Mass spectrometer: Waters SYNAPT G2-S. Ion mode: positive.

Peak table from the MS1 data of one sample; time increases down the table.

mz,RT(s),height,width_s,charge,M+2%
206.191,622,2.2e2,31,-,-
332.215,622,1.5e2,32,-,-
171.100,626,1.2e3,87,-,-
150.127,626,5.7e2,119,-,-
285.131,626,5.2e2,72,-,-
524.824,626,3.5e2,24,-,-
770.848,626,2.4e2,47,-,-
118.065,626,2.3e2,39,-,-
498.895,630,4.6e2,28,-,-
157.084,630,4.1e2,28,-,-
155.155,630,3.7e2,119,-,-
259.153,630,3.6e2,67,-,-
250.180,630,3.1e2,32,-,-
161.107,630,3.0e2,76,-,-
514.872,630,3.0e2,76,-,-
137.071,630,2.7e2,139,-,-
206.154,630,2.0e2,24,-,-
231.136,630,1.8e2,75,-,-
179.064,634,1.2e3,258,-,-
176.118,634,4.1e2,211,-,-
150.091,634,3.3e2,111,-,-
200.238,634,3.2e2,119,-,-
582.861,634,2.8e2,143,-,-
253.141,634,2.7e2,20,-,-
189.051,634,2.6e2,36,-,-
361.242,634,2.5e2,83,-,-
397.330,637,1.2e3,20,-,-
274.171,637,3.7e2,123,-,-
174.102,637,2.3e2,47,-,-
708.804,637,2.2e2,43,-,-
786.822,637,1.3e2,36,-,-
692.827,642,3.2e2,28,-,-
165.139,642,3.2e2,52,-,-
167.118,642,2.9e2,167,-,-
301.162,645,9.7e2,205,-,-
218.108,645,8.8e2,246,-,-
550.903,645,4.8e2,21,-,-
191.129,645,3.1e2,189,-,-
373.226,645,2.8e2,32,-,-
175.123,645,2.2e2,153,-,-
422.232,645,1.9e2,49,-,-
159.092,645,1.9e2,31,-,-
332.211,645,1.7e2,36,-,-
164.143,650,3.1e2,178,-,-
194.129,650,3.1e2,72,-,-
193.134,650,2.9e2,34,-,-
685.435,650,2.5e2,20,-,-
127.087,650,1.8e2,31,-,-
172.096,650,1.4e2,51,-,-
122.071,653,2.7e2,55,-,-
611.180,653,2.2e2,75,-,-
177.139,653,2.1e2,83,-,-
231.147,653,1.9e2,55,-,-
231.084,653,1.8e2,24,-,-
255.155,653,1.6e2,36,-,-
275.161,653,1.4e2,28,-,-
201.074,658,1.4e3,258,-,-
271.152,658,1.1e3,191,-,-
230.248,658,1.1e3,151,-,-
255.120,658,7.3e2,49,-,-
216.128,658,6.1e2,70,-,-
144.081,658,5.8e2,163,-,-
354.281,658,4.6e2,44,-,-
634.871,658,4.3e2,31,-,-
229.105,658,4.2e2,47,-,-
151.123,658,3.8e2,36,-,-
179.118,658,3.4e2,158,-,-
249.146,658,3.4e2,202,-,-
153.102,658,3.3e2,51,-,-
265.140,658,3.1e2,44,-,-
191.118,658,3.1e2,34,-,-
199.095,658,2.6e2,158,-,-
385.289,658,2.0e2,31,-,-
689.531,658,1.8e2,39,-,-
280.096,658,1.5e2,28,-,-
430.913,662,1.4e3,144,-,-
582.399,662,1.1e3,16,-,-
213.146,662,9.0e2,16,-,-
579.923,662,6.6e2,20,-,-
106.951,662,6.3e2,31,-,-
566.888,662,5.5e2,44,-,-
130.065,662,4.9e2,178,-,-
488.871,662,4.0e2,111,-,-
299.109,662,3.9e2,78,-,-
225.110,662,3.5e2,23,-,-
273.131,662,3.4e2,127,-,-
167.080,662,3.4e2,155,-,-
180.101,662,3.2e2,55,-,-
259.094,662,2.9e2,28,-,-
207.125,662,2.8e2,52,-,-
252.195,662,2.6e2,44,-,-
136.075,662,2.4e2,47,-,-
360.361,662,2.2e2,75,-,-
841.763,662,2.1e2,36,-,-
363.250,662,2.0e2,31,-,-
228.234,662,1.3e2,31,-,-
303.103,662,1.3e2,20,-,-
195.122,665,3.4e2,20,-,-
692.835,665,3.3e2,15,-,-
126.078,665,2.5e2,119,-,-
289.126,665,2.4e2,63,-,-
126.087,665,2.1e2,44,-,-
160.087,665,2.1e2,55,-,-
421.328,665,1.7e2,32,-,-
305.173,665,1.7e2,47,-,-
237.110,665,1.5e2,55,-,-
158.030,665,1.5e2,52,-,-
305.157,670,6.0e2,155,-,-
457.272,670,5.9e2,23,-,-
359.202,670,2.6e2,91,-,-
257.099,670,2.5e2,118,-,-
138.055,670,2.2e2,36,-,-
165.049,670,1.7e2,24,-,-
420.884,673,5.9e2,122,-,-
343.173,673,3.9e2,75,-,-
259.151,673,2.5e2,39,-,-
284.332,673,2.1e2,36,-,-
192.175,673,2.1e2,158,-,-
139.098,678,4.5e2,246,-,-
166.108,678,3.2e2,158,-,-
214.114,678,2.3e2,39,-,-
155.118,678,1.7e2,51,-,-
231.143,678,1.7e2,52,-,-
608.941,681,8.4e2,20,-,-
152.082,681,3.3e2,163,-,-
422.880,681,2.9e2,83,-,-
195.112,681,2.2e2,55,-,-
153.068,681,1.9e2,39,-,-
226.216,681,1.9e2,32,-,-
190.158,681,1.8e2,52,-,-
327.180,681,1.3e2,23,-,-
241.105,686,3.3e2,44,-,-
150.977,686,2.5e2,83,-,-
208.111,686,1.8e2,63,-,-
550.633,686,1.7e2,40,-,-
650.848,686,1.7e2,20,-,-
262.137,686,1.6e2,24,-,-
357.147,689,1.5e3,28,1,-
758.222,689,5.3e2,28,1,31
147.092,689,3.0e2,202,-,-
425.134,689,2.5e2,52,-,-
351.255,689,1.8e2,70,-,-
443.308,693,3.1e2,39,-,-
175.084,693,2.9e2,72,-,-
758.213,693,2.9e2,23,-,-
373.222,693,2.7e2,39,-,-
173.108,693,2.4e2,40,-,-
136.076,693,2.2e2,44,-,-
566.877,693,2.0e2,28,-,-
277.142,693,1.9e2,15,-,-
231.085,693,1.7e2,47,-,-
150.103,697,5.8e2,123,-,-
779.147,697,3.4e2,20,-,-
771.615,697,3.4e2,86,-,-
446.889,697,3.3e2,47,-,-
271.167,697,2.3e2,28,-,-
259.095,697,2.0e2,67,-,-
373.120,697,1.9e2,59,-,-
410.858,697,1.9e2,36,-,-
168.113,697,1.9e2,52,-,-
326.379,697,1.7e2,32,-,-
702.856,697,1.7e2,31,-,-
205.108,697,1.6e2,47,-,-
223.095,697,1.4e2,20,-,-
325.140,697,1.2e2,31,-,-
123.092,701,1.4e3,238,-,-
661.462,701,1.2e3,21,-,-
107.060,701,3.7e2,242,-,-
638.468,701,2.8e2,16,-,-
124.076,701,2.7e2,86,-,-
156.080,701,2.5e2,155,-,-
141.102,701,2.5e2,67,-,-
180.067,701,1.7e2,31,-,-
240.231,701,1.7e2,28,-,-
347.131,701,1.6e2,44,-,-
368.869,705,3.5e2,43,-,-
165.102,705,3.2e2,111,-,-
368.424,705,2.6e2,138,-,-
379.915,705,2.3e2,94,-,-
187.094,709,7.6e2,78,-,-
355.151,709,5.8e2,23,-,-
188.119,709,3.4e2,13,-,-
127.087,709,2.4e2,28,-,-
269.136,709,2.3e2,55,-,-
182.191,709,2.3e2,119,-,-
422.235,709,1.5e2,36,-,-
186.128,709,1.4e2,32,-,-
289.151,713,4.3e2,20,-,-
120.081,713,3.5e2,55,-,-
422.886,713,3.2e2,28,-,-
354.894,713,3.0e2,47,-,-
190.108,713,2.4e2,86,-,-
225.110,713,2.4e2,20,-,-
329.230,713,2.3e2,78,-,-
443.334,713,2.1e2,83,-,-
154.097,713,2.0e2,59,-,-
267.118,713,1.4e2,47,-,-
174.128,717,9.2e2,166,-,-
175.132,717,4.9e2,76,-,-
310.834,717,2.9e2,63,-,-
303.141,717,2.3e2,60,-,-
333.149,717,2.2e2,44,-,-
345.190,717,1.9e2,36,-,-
311.929,717,1.8e2,36,-,-
180.081,717,1.7e2,44,-,-
342.871,720,2.1e2,31,-,-
184.979,720,1.9e2,31,-,-
265.143,720,1.8e2,31,-,-
149.071,720,1.7e2,130,-,-
239.089,725,8.2e2,20,-,-
469.329,725,6.0e2,36,-,-
261.146,725,4.6e2,23,-,-
221.163,725,3.4e2,55,-,-
104.071,725,3.0e2,67,-,-
349.183,725,2.6e2,52,-,-
295.151,725,2.3e2,91,-,-
272.154,725,2.0e2,63,-,-
200.185,725,1.9e2,32,-,-
772.608,725,1.8e2,24,-,-
787.582,725,1.7e2,59,-,-
275.163,725,1.7e2,28,-,-
311.255,728,9.6e2,32,1,-
446.884,728,1.9e2,31,-,-
293.173,733,6.3e2,67,-,-
280.097,733,3.8e2,96,-,-
385.292,733,3.7e2,51,-,-
207.098,733,2.5e2,23,-,-
224.027,733,2.5e2,47,-,-
336.130,733,2.4e2,52,-,-
745.586,733,1.9e2,39,-,-
149.108,736,5.2e2,70,-,-
277.177,736,3.1e2,99,-,-
263.124,736,2.0e2,60,-,-
176.107,736,1.8e2,111,-,-
137.107,741,8.4e2,246,-,-
274.171,741,5.8e2,52,-,-
745.597,741,3.2e2,88,-,-
351.098,741,2.9e2,52,-,-
152.107,741,2.6e2,67,-,-
361.246,741,2.6e2,55,-,-
463.876,741,2.3e2,47,-,-
272.192,741,2.2e2,99,-,-
271.115,741,2.1e2,78,-,-
243.156,741,1.7e2,39,-,-
111.092,745,8.4e2,218,-,-
698.484,745,4.2e2,15,-,-
771.604,745,3.7e2,55,-,-
130.160,745,3.6e2,94,-,-
188.118,745,2.9e2,63,-,-
241.177,745,2.9e2,71,-,-
262.178,745,2.6e2,52,-,-
210.085,745,2.4e2,59,-,-
221.075,745,2.3e2,76,-,-
282.280,745,2.2e2,70,-,-
217.082,745,1.6e2,28,-,-
188.129,745,1.6e2,43,-,-
631.111,748,9.5e2,16,-,-
172.153,748,3.3e2,40,-,-
253.142,748,2.0e2,36,-,-
422.881,748,1.9e2,28,-,-
360.361,748,1.8e2,32,-,-
167.093,748,1.7e2,44,-,-
271.167,748,1.7e2,20,-,-
320.862,748,1.6e2,43,-,-
316.180,748,1.5e2,47,-,-
160.087,748,1.5e2,43,-,-
731.585,748,1.3e2,28,-,-
467.204,753,1.2e3,23,-,-
151.097,753,5.0e2,71,-,-
125.108,753,3.8e2,44,-,-
307.189,753,3.5e2,64,-,-
235.131,753,2.9e2,138,-,-
181.095,753,2.4e2,40,-,-
191.105,753,2.1e2,71,-,-
363.249,753,1.5e2,36,-,-
165.113,756,8.9e2,214,1,-
301.140,756,8.7e2,36,-,-
157.084,756,6.2e2,16,-,-
201.111,756,5.4e2,83,-,-
192.113,756,3.2e2,21,-,-
369.301,756,3.1e2,31,-,-
249.147,756,2.2e2,51,-,-
399.251,756,2.2e2,47,-,-
126.080,756,2.1e2,39,-,-
231.082,756,1.9e2,47,-,-
457.345,756,1.8e2,39,-,-
177.102,756,1.6e2,52,-,-
158.028,756,1.1e2,31,-,-
172.112,761,2.9e2,75,-,-
329.157,761,2.2e2,47,-,-
225.109,761,2.2e2,47,-,-
252.197,761,2.0e2,43,-,-
244.122,761,2.0e2,39,-,-
323.145,761,1.8e2,31,-,-
333.151,761,1.8e2,36,-,-
136.076,761,1.7e2,32,-,-
109.076,764,6.6e2,56,-,-
354.285,764,5.8e2,127,-,-
153.113,764,3.2e2,47,-,-
100.076,764,2.6e2,28,-,-
192.138,764,2.6e2,75,-,-
326.377,764,2.0e2,23,-,-
113.071,764,2.0e2,31,-,-
605.545,764,1.8e2,31,-,-
184.133,764,1.5e2,36,-,-
371.162,769,1.4e3,44,-,-
405.172,769,2.4e2,23,-,-
245.138,769,2.3e2,40,-,-
246.104,769,1.5e2,20,-,-
138.103,772,9.1e2,250,-,-
180.113,772,3.7e2,60,-,-
178.134,772,3.5e2,51,-,-
259.152,772,3.0e2,31,-,-
257.099,772,2.6e2,28,-,-
175.084,772,2.2e2,72,-,-
226.217,772,1.8e2,63,-,-
375.249,772,1.8e2,28,-,-
371.161,776,1.0e3,36,-,-
108.081,776,5.1e2,75,-,-
135.092,776,4.2e2,39,-,-
289.150,776,2.8e2,28,-,-
140.070,776,2.7e2,31,-,-
262.115,776,2.5e2,44,-,-
299.183,776,2.3e2,51,-,-
359.203,776,2.2e2,36,-,-
243.083,776,1.3e2,28,-,-
125.107,780,5.4e2,49,-,-
152.118,780,5.0e2,243,-,-
224.030,780,4.0e2,49,-,-
841.759,780,2.0e2,83,-,-
219.110,780,1.8e2,28,-,-
259.166,780,1.7e2,44,-,-
252.121,780,1.5e2,32,-,-
553.376,780,1.3e2,31,-,-
199.181,784,8.0e2,39,-,-
164.120,784,3.5e2,41,-,-
259.093,784,2.3e2,36,-,-
220.113,784,2.1e2,55,-,-
102.128,788,1.5e3,13,-,-
339.158,788,1.0e3,21,-,-
215.089,788,7.6e2,250,-,-
706.130,788,4.5e2,21,-,-
258.138,788,3.1e2,21,-,-
289.125,788,2.9e2,44,-,-
265.140,788,2.5e2,28,-,-
128.144,792,1.5e3,20,-,-
146.981,792,9.4e2,28,-,-
242.848,792,4.7e2,36,-,-
707.132,792,4.0e2,21,-,-
427.846,792,4.0e2,28,-,-
171.063,792,3.1e2,72,-,-
141.102,792,2.5e2,16,-,-
199.095,792,2.0e2,60,-,-
105.954,797,1.4e3,28,-,-
110.071,797,1.1e3,28,-,-
437.874,797,1.1e3,12,-,-
162.103,797,7.8e2,119,-,-
259.916,797,7.7e2,20,-,-
342.869,797,7.7e2,16,-,-
252.876,797,7.7e2,16,-,-
123.941,797,7.5e2,25,-,-
412.853,797,7.5e2,12,-,-
178.123,797,6.8e2,25,-,-
320.865,797,5.8e2,24,-,-
136.087,797,4.4e2,24,-,-
325.270,797,4.3e2,39,-,-
227.955,800,1.3e3,20,-,-
234.894,800,1.2e3,17,-,-
175.098,800,6.9e2,28,-,-
290.075,800,5.2e2,23,-,-
487.229,800,4.5e2,15,-,-
133.064,808,1.2e3,16,-,-
109.970,808,8.0e2,21,-,-
184.885,808,5.7e2,21,-,-
138.972,808,4.3e2,24,-,-
122.964,812,8.9e2,21,-,-
111.969,817,8.8e2,36,-,-
115.980,817,4.2e2,24,-,-
112.979,817,2.9e2,36,-,-
140.996,817,2.5e2,36,-,-
139.963,817,2.4e2,28,-,-
106.992,817,1.7e2,44,-,-
102.013,820,7.3e2,63,-,-
138.961,820,7.1e2,28,-,-
160.965,820,5.4e2,36,-,-
220.111,820,3.7e2,39,-,-
244.918,820,2.3e2,59,-,-
247.892,825,8.8e2,51,-,-
135.992,825,6.2e2,23,-,-
275.888,825,5.3e2,51,-,-
113.940,825,3.7e2,36,-,-
158.003,825,3.6e2,39,-,-
127.979,825,3.5e2,28,-,-
193.931,825,3.3e2,20,-,-
270.905,825,3.2e2,20,-,-
104.009,825,1.8e2,44,-,-
168.925,825,1.7e2,32,-,-
172.977,828,1.5e3,28,-,-
192.949,828,1.3e3,42,-,-
131.951,828,1.1e3,42,-,-
